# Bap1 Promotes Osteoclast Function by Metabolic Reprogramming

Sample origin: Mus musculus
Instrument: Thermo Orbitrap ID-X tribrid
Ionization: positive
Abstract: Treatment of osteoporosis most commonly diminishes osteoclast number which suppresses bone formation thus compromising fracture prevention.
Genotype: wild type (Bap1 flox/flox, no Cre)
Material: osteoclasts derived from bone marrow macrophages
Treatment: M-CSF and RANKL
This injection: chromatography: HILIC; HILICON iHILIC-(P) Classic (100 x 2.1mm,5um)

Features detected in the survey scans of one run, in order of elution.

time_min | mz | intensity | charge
2.92 | 96.044 | 1.4e4 | -
2.92 | 154.086 | 9.0e3 | -
2.92 | 129.077 | 7.5e3 | -
2.95 | 218.139 | 1.6e5 | -
2.95 | 269.197 | 1.6e5 | 1
2.95 | 183.102 | 1.5e4 | -
2.95 | 113.035 | 1.4e4 | -
2.95 | 750.543 | 1.4e4 | -
2.95 | 193.108 | 9.5e3 | -
2.95 | 163.098 | 7.3e3 | -
2.98 | 74.096 | 1.5e5 | -
2.98 | 133.063 | 3.6e4 | -
2.98 | 173.128 | 2.9e4 | -
2.98 | 154.123 | 2.5e4 | -
2.98 | 298.097 | 1.5e4 | -
2.98 | 207.113 | 1.4e4 | -
2.98 | 152.107 | 1.2e4 | -
2.98 | 373.081 | 1.2e4 | -
2.98 | 171.102 | 8.9e3 | -
2.98 | 210.112 | 8.1e3 | -
2.98 | 122.060 | 6.7e3 | -
3.01 | 226.082 | 6.2e4 | -
3.01 | 93.040 | 3.9e4 | -
3.01 | 191.103 | 2.3e4 | -
3.01 | 244.263 | 1.4e4 | -
3.01 | 342.185 | 1.3e4 | -
3.01 | 438.379 | 1.2e4 | -
3.01 | 297.181 | 1.0e4 | -
3.01 | 724.527 | 9.8e3 | -
3.01 | 394.353 | 9.5e3 | -
3.01 | 291.999 | 9.0e3 | -
3.01 | 306.191 | 7.0e3 | -
3.04 | 272.197 | 2.2e4 | -
3.04 | 102.055 | 1.0e4 | -
3.04 | 362.217 | 9.4e3 | -
3.04 | 125.082 | 9.4e3 | -
3.04 | 199.181 | 9.0e3 | -
3.04 | 302.196 | 8.2e3 | -
3.04 | 311.185 | 8.1e3 | -
3.04 | 239.114 | 6.8e3 | -
